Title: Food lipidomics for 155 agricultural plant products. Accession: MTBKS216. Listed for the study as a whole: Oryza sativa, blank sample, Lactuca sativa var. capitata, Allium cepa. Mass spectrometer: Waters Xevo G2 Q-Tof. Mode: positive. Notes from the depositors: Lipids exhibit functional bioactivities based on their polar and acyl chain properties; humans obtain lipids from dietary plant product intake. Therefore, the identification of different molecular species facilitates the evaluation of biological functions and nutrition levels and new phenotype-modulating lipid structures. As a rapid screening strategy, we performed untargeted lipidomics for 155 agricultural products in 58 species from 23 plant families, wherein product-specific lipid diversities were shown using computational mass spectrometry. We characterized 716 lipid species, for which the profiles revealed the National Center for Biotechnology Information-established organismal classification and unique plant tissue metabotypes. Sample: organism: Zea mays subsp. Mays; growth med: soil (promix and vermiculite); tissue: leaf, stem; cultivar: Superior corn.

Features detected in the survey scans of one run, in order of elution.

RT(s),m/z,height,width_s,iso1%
457,831.7178,1.5e3,8,-
457,810.7497,8.6e2,3,-
457,811.6151,6.4e2,7,-
457,695.4533,5.5e2,9,-
457,199.1670,5.3e2,7,-
458,795.6634,1.4e3,7,-
458,837.6250,8.1e2,5,-
458,858.7630,8.1e2,6,-
460,862.7556,1.7e3,7,53
460,871.5677,1.4e3,19,-
460,902.7737,1.4e3,7,-
460,821.6574,1.3e3,5,-
460,899.6895,9.8e2,7,-
460,637.6452,5.5e2,14,-
461,858.7266,1.8e3,8,-
461,906.7536,1.6e3,5,-
461,103.1133,8.0e2,16,-
461,718.5351,6.0e2,4,-
462,751.6973,9.4e2,6,-
462,914.7915,8.4e2,6,-
462,554.4458,6.8e2,6,-
462,751.6743,6.6e2,7,-
463,409.3825,6.3e2,17,-
463,713.5020,5.3e2,13,-
463,139.0521,4.9e2,14,-
464,704.6406,2.0e3,9,-
464,1038.8853,1.0e3,16,-
464,193.1451,7.3e2,11,-
464,576.5726,4.6e2,6,-
466,228.1974,1.9e3,36,-
466,856.7278,1.4e3,6,-
466,893.5239,1.0e3,12,-
466,1036.8672,6.1e2,5,-
467,1064.8715,2.2e3,5,-
467,611.5498,1.4e3,5,-
467,834.7491,1.2e3,11,-
467,629.5657,9.3e2,4,-
467,881.7302,6.9e2,13,-
467,689.5045,6.6e2,11,-
467,179.0727,6.6e2,19,-
